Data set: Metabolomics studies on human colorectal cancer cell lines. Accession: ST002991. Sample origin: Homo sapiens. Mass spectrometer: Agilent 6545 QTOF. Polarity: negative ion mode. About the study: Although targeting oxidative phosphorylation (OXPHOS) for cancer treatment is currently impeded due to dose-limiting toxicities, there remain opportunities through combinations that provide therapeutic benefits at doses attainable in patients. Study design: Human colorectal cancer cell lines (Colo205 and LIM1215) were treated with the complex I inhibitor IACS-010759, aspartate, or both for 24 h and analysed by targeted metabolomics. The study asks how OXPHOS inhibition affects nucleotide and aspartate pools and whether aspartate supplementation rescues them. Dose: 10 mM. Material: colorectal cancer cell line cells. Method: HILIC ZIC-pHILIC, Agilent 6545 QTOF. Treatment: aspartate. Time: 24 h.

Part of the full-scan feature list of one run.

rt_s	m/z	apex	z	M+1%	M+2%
1725	577.818	2.6e4	-	-	-
1725	258.940	2.4e4	-	-	-
1725	492.854	2.4e4	1	39	31
1725	595.830	2.4e4	-	-	-
1725	656.793	2.2e4	1	50	32
1725	352.879	2.1e4	1	25	-
1725	499.840	2.0e4	-	-	-
1725	699.803	1.8e4	-	-	-
1725	778.777	1.7e4	1	61	45
1725	413.900	1.6e4	-	-	-
1725	638.782	1.5e4	1	54	43
1725	682.789	1.5e4	1	49	34
1725	380.904	1.4e4	1	27	-
1725	577.844	1.4e4	-	-	-
1725	666.826	1.4e4	1	39	33
1725	257.924	1.4e4	-	-	-
1725	455.835	1.4e4	-	-	-
1725	621.826	1.3e4	-	-	-
1725	198.970	1.3e4	-	-	-
1725	318.887	1.3e4	1	32	-
1725	673.808	1.2e4	-	-	-
1725	533.812	1.2e4	-	-	-
1725	544.845	1.2e4	1	41	25
1725	614.837	1.1e4	1	40	34
1725	692.816	1.1e4	1	53	39
1725	777.780	1.1e4	-	-	-
1725	752.784	1.1e4	1	58	44
1725	353.857	1.1e4	-	-	-
1725	490.802	1.0e4	1	35	35
1725	560.807	1.0e4	1	54	35
1726	370.868	4.1e4	1	24	21
1726	440.893	2.6e4	1	28	-
1726	622.822	2.3e4	1	44	38
1726	370.888	2.0e4	1	33	-
1726	233.924	1.8e4	-	-	-
1726	274.883	1.8e4	-	-	-
1726	96.976	1.7e4	-	-	-
1726	234.923	1.3e4	-	-	-
1726	804.773	9.9e3	1	64	43
1726	292.891	1.1e5	1	24	18
